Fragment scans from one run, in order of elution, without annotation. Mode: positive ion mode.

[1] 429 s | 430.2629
59.0612 ... 0.057
90.9775 ... 0.048
358.3083 ... 1.000
359.3124 ... 0.194
394.2856 ... 0.073
430.2625 ... 0.388

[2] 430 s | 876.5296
86.0972 ... 0.172
125.0004 ... 0.089
184.0738 ... 1.000
876.5273 ... 0.132

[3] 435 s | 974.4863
86.0972 ... 0.221
91.9292 ... 0.108
125.0000 ... 0.127
184.0738 ... 1.000
185.0765 ... 0.056
974.4917 ... 0.181

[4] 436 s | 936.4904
86.0972 ... 0.224
91.9301 ... 0.147
125.0003 ... 0.133
184.0738 ... 1.000
901.0467 ... 0.033
936.4858 ... 0.135

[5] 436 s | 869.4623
86.0970 ... 0.277
125.0001 ... 0.065
136.9196 ... 0.060
184.0735 ... 1.000
218.8730 ... 0.058
869.4641 ... 0.088

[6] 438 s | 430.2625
59.0611 ... 0.082
85.0653 ... 0.061
90.9773 ... 0.152
165.0916 ... 0.045
226.9514 ... 0.069
358.3086 ... 1.000
359.3126 ... 0.192
394.2858 ... 0.079
430.2622 ... 0.379

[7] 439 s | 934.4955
86.0972 ... 0.255
91.9335 ... 0.100
125.0001 ... 0.151
184.0738 ... 1.000
750.5129 ... 0.034
934.4967 ... 0.362

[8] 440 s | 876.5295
86.0972 ... 0.149
91.9332 ... 0.046
125.0002 ... 0.110
184.0738 ... 1.000
876.5255 ... 0.152

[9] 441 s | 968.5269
86.0972 ... 0.212
91.9322 ... 0.114
125.0001 ... 0.089
184.0738 ... 1.000
185.0761 ... 0.039

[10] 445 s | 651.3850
59.0613 ... 0.436
62.9826 ... 0.137
91.9318 ... 0.071
94.8827 ... 0.055
104.9929 ... 0.063
116.9925 ... 0.062
132.9873 ... 0.126
175.1736 ... 0.072
223.0195 ... 0.100
241.0818 ... 0.064
271.7926 ... 0.055
647.9899 ... 0.066
651.3865 ... 1.000

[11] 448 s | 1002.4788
86.0972 ... 0.259
125.0000 ... 0.124
184.0738 ... 1.000
198.0896 ... 0.044
885.7562 ... 0.030
1002.4741 ... 0.229

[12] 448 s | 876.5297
86.0972 ... 0.171
125.0003 ... 0.094
184.0737 ... 1.000
876.5295 ... 0.119

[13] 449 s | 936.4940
86.0972 ... 0.217
91.9337 ... 0.055
125.0003 ... 0.092
184.0738 ... 1.000
185.0776 ... 0.049
878.5257 ... 0.054
936.4910 ... 0.166

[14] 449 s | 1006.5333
86.0971 ... 0.220
125.0003 ... 0.149
184.0737 ... 1.000
1006.5475 ... 0.108

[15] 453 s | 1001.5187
84.9120 ... 1.000
86.0972 ... 0.096
124.9999 ... 0.043
184.0738 ... 0.373
1001.5134 ... 0.263

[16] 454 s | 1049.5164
86.0972 ... 0.049
91.9300 ... 0.034
125.0001 ... 0.031
132.9052 ... 1.000
184.0738 ... 0.231
1049.5153 ... 0.177

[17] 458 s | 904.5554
86.0972 ... 0.134
91.9325 ... 0.098
125.0000 ... 0.103
184.0737 ... 1.000
185.0767 ... 0.049

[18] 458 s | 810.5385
59.0611 ... 0.048
86.0970 ... 0.143
91.9315 ... 0.214
125.0007 ... 0.035
184.0737 ... 1.000
313.2735 ... 0.045
810.5359 ... 0.035

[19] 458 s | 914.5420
86.0971 ... 0.186
91.9294 ... 0.127
125.0001 ... 0.084
184.0738 ... 1.000
185.0775 ... 0.033
259.1688 ... 0.036
914.5353 ... 0.089

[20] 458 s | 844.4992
86.0971 ... 0.168
125.0001 ... 0.112
184.0738 ... 1.000
844.5038 ... 0.098

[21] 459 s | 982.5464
86.0972 ... 0.212
125.0001 ... 0.114
184.0737 ... 1.000
259.1694 ... 0.172
982.5538 ... 0.118

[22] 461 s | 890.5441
86.0971 ... 0.207
91.9269 ... 0.033
91.9331 ... 0.108
124.9999 ... 0.093
184.0738 ... 1.000
198.0891 ... 0.076
890.5402 ... 0.138

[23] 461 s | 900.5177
86.0972 ... 0.292
91.9313 ... 0.191
125.0000 ... 0.083
184.0737 ... 1.000
185.0775 ... 0.044
306.2694 ... 0.036
358.3349 ... 0.040
433.1140 ... 0.039
548.2015 ... 0.034
590.9213 ... 0.035
643.4897 ... 0.204
900.5164 ... 0.160

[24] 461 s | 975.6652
86.0969 ... 0.195
91.9331 ... 0.255
124.9999 ... 0.168
184.0736 ... 1.000
201.9396 ... 0.043
736.0449 ... 0.044
795.3090 ... 0.045
886.9874 ... 0.043
938.5845 ... 0.043
975.6656 ... 0.159

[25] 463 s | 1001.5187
84.9120 ... 1.000
86.0971 ... 0.069
91.9296 ... 0.059
125.0000 ... 0.039
184.0737 ... 0.301
1001.5165 ... 0.278

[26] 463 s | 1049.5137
86.0972 ... 0.062
125.0002 ... 0.036
132.9052 ... 1.000
184.0737 ... 0.268
1049.5132 ... 0.208

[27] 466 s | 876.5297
86.0972 ... 0.180
125.0003 ... 0.091
184.0738 ... 1.000
876.5281 ... 0.128

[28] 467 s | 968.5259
86.0972 ... 0.252
125.0000 ... 0.120
184.0738 ... 1.000

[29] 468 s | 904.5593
86.0971 ... 0.196
125.0002 ... 0.122
184.0737 ... 1.000
185.0771 ... 0.045
904.5662 ... 0.119

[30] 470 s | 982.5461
86.0972 ... 0.192
91.9292 ... 0.068
125.0001 ... 0.122
184.0737 ... 1.000
185.0772 ... 0.037
982.5574 ... 0.127

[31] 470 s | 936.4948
86.0972 ... 0.268
91.9300 ... 0.159
125.0002 ... 0.127
184.0736 ... 1.000
936.4937 ... 0.162

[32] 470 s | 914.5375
86.0972 ... 0.210
125.0003 ... 0.132
184.0737 ... 1.000
185.0767 ... 0.068
914.5330 ... 0.041

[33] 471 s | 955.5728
86.0971 ... 0.223
91.9315 ... 0.222
125.0001 ... 0.142
184.0737 ... 1.000
863.0696 ... 0.032
955.5833 ... 0.179

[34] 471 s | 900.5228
86.0972 ... 0.212
91.9316 ... 0.062
124.9999 ... 0.053
184.0737 ... 1.000
236.8973 ... 0.031
252.2927 ... 0.033
643.4940 ... 0.112
644.4943 ... 0.051
900.5102 ... 0.228

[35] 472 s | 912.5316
86.0971 ... 0.213
91.9321 ... 0.037
125.0004 ... 0.130
184.0737 ... 1.000

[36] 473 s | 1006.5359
86.0972 ... 0.240
91.9320 ... 0.081
125.0006 ... 0.148
184.0737 ... 1.000
185.0768 ... 0.073

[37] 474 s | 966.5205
86.0972 ... 0.260
91.9295 ... 0.034
125.0002 ... 0.145
184.0738 ... 1.000
185.0773 ... 0.041
966.5075 ... 0.108

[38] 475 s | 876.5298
86.0972 ... 0.168
125.0003 ... 0.098
184.0737 ... 1.000
876.5294 ... 0.119

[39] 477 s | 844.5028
86.0971 ... 0.200
91.9287 ... 0.084
125.0000 ... 0.119
184.0737 ... 1.000
844.5053 ... 0.140

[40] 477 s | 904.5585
86.0971 ... 0.168
125.0001 ... 0.120
184.0738 ... 1.000
185.0772 ... 0.047
904.5635 ... 0.131

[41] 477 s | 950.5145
86.0972 ... 0.268
124.9999 ... 0.146
184.0737 ... 1.000
950.5044 ... 0.183

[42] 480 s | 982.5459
86.0972 ... 0.238
91.9305 ... 0.048
125.0003 ... 0.112
184.0737 ... 1.000
185.0771 ... 0.045
982.5582 ... 0.112

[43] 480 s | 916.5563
86.0972 ... 0.182
91.9294 ... 0.041
125.0003 ... 0.129
184.0738 ... 1.000

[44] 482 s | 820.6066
86.0970 ... 0.153
91.9272 ... 0.047
91.9333 ... 0.135
125.0001 ... 0.088
184.0737 ... 1.000
802.5876 ... 0.041

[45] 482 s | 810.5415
60.0817 ... 0.038
86.0972 ... 0.164
125.0001 ... 0.089
184.0737 ... 1.000
185.0774 ... 0.033
810.5412 ... 0.109

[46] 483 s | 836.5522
86.0973 ... 0.153
91.9334 ... 0.050
125.0005 ... 0.101
184.0738 ... 1.000
185.0771 ... 0.067

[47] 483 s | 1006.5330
86.0973 ... 0.259
125.0003 ... 0.154
184.0737 ... 1.000
185.0773 ... 0.036

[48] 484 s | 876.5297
86.0972 ... 0.181
125.0002 ... 0.100
184.0738 ... 1.000
876.5292 ... 0.130

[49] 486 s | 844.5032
59.0611 ... 0.035
60.0815 ... 0.040
86.0972 ... 0.178
91.9300 ... 0.059
125.0004 ... 0.109
184.0738 ... 1.000
844.5002 ... 0.142

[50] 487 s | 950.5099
86.0972 ... 0.231
91.9307 ... 0.033
125.0001 ... 0.182
184.0738 ... 1.000
185.0773 ... 0.035
950.5091 ... 0.184

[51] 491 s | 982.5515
86.0972 ... 0.213
91.9332 ... 0.044
125.0001 ... 0.118
184.0737 ... 1.000

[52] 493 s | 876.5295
86.0973 ... 0.172
91.9312 ... 0.061
125.0001 ... 0.090
184.0738 ... 1.000
876.5357 ... 0.116

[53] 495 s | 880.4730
86.0972 ... 0.173
91.9314 ... 0.063
125.0003 ... 0.107
184.0737 ... 1.000
185.0772 ... 0.052

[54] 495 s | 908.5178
86.0972 ... 0.252
91.9323 ... 0.150
125.0003 ... 0.087
184.0738 ... 1.000
185.0767 ... 0.078
908.5068 ... 0.117

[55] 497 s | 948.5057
86.0972 ... 0.234
91.9284 ... 0.050
91.9341 ... 0.033
125.0000 ... 0.117
184.0737 ... 1.000
198.0894 ... 0.031
948.5120 ... 0.199

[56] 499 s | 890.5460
86.0971 ... 0.204
91.9330 ... 0.082
125.0005 ... 0.093
184.0738 ... 1.000
890.5455 ... 0.105

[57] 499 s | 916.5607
86.0972 ... 0.200
91.9303 ... 0.050
125.0001 ... 0.117
132.9053 ... 0.049
184.0737 ... 1.000
185.0766 ... 0.041
916.5696 ... 0.103

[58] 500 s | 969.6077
86.0971 ... 0.253
91.9306 ... 0.222
125.0000 ... 0.161
184.0736 ... 1.000
219.1749 ... 0.046
677.3950 ... 0.041
883.5300 ... 0.105
969.6111 ... 0.541

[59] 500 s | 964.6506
86.0971 ... 0.126
125.0004 ... 0.058
184.0738 ... 0.513
188.0838 ... 0.042
203.1068 ... 0.181
259.1695 ... 1.000
260.1726 ... 0.112

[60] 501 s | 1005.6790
86.0971 ... 0.287
91.9293 ... 0.152
125.0001 ... 0.125
184.0736 ... 1.000
185.0770 ... 0.031
713.5305 ... 0.031
714.5318 ... 0.033

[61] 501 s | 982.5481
86.0972 ... 0.217
125.0002 ... 0.145
184.0737 ... 1.000
185.0771 ... 0.039
982.5588 ... 0.159

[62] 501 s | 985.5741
86.0972 ... 0.212
125.0002 ... 0.150
184.0738 ... 1.000
185.0774 ... 0.082
985.5809 ... 0.182

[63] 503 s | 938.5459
86.0971 ... 0.253
125.0003 ... 0.135
146.9820 ... 0.043
184.0738 ... 1.000
185.0765 ... 0.042
683.5245 ... 0.058
880.4788 ... 0.039
902.5523 ... 0.038
938.5468 ... 0.120

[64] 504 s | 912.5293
71.0735 ... 0.043
86.0971 ... 0.306
91.9275 ... 0.030
91.9337 ... 0.051
125.0001 ... 0.115
146.9819 ... 0.097
184.0737 ... 1.000
185.0765 ... 0.050
657.5083 ... 0.274
658.5073 ... 0.079
853.4429 ... 0.057
912.5283 ... 0.265

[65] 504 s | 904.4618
71.0736 ... 0.046
86.0972 ... 0.351
91.9312 ... 0.089
125.0001 ... 0.099
146.9820 ... 0.235
184.0737 ... 1.000
185.0769 ... 0.053
611.4663 ... 0.157
612.4677 ... 0.065
845.3830 ... 0.043
904.4512 ... 0.246

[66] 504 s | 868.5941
86.0972 ... 0.212
125.0002 ... 0.083
146.9819 ... 0.044
184.0737 ... 1.000
649.4724 ... 0.032
810.5374 ... 0.106
811.5353 ... 0.033

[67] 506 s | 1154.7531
86.0971 ... 0.042
91.9334 ... 0.032
163.1117 ... 0.051
184.0739 ... 0.107
188.0832 ... 0.040
203.1070 ... 0.181
219.1749 ... 0.059
259.1694 ... 1.000
260.1731 ... 0.102

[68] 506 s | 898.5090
86.0970 ... 0.389
125.0000 ... 0.108
146.9820 ... 0.164
184.0736 ... 1.000
185.0770 ... 0.068
643.4910 ... 0.414
644.4938 ... 0.161
839.4293 ... 0.103
898.5130 ... 0.299

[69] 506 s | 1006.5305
86.0971 ... 0.442
91.9308 ... 0.094
104.1073 ... 0.038
125.0000 ... 0.154
132.1384 ... 0.049
146.9820 ... 0.105
184.0737 ... 1.000
185.0767 ... 0.064
713.5299 ... 0.218
714.5400 ... 0.114
947.4360 ... 0.050
970.5528 ... 0.047
1006.5396 ... 0.357

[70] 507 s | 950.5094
86.0971 ... 0.265
91.9283 ... 0.033
125.0002 ... 0.132
184.0737 ... 1.000
185.0771 ... 0.069
198.0892 ... 0.031
695.5184 ... 0.035
696.5923 ... 0.047
892.5311 ... 0.031
914.5322 ... 0.035
950.5047 ... 0.179

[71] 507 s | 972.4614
86.0972 ... 0.244
125.0002 ... 0.129
184.0738 ... 1.000
185.0777 ... 0.054
972.4623 ... 0.091

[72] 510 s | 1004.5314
86.0972 ... 0.379
91.9318 ... 0.084
125.0003 ... 0.133
146.9815 ... 0.099
184.0738 ... 1.000
185.0762 ... 0.071
711.5169 ... 0.062
712.5845 ... 0.032
713.5327 ... 0.170
714.5309 ... 0.030
945.4330 ... 0.067

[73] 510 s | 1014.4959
86.0972 ... 0.262
125.0004 ... 0.155
184.0738 ... 1.000
203.1068 ... 0.095
259.1696 ... 0.435
1014.4955 ... 0.175

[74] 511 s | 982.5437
86.0971 ... 0.233
125.0001 ... 0.114
184.0737 ... 1.000
185.0768 ... 0.044
982.5533 ... 0.103

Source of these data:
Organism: Homo sapiens
Mass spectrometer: Q-Exactive
Preparation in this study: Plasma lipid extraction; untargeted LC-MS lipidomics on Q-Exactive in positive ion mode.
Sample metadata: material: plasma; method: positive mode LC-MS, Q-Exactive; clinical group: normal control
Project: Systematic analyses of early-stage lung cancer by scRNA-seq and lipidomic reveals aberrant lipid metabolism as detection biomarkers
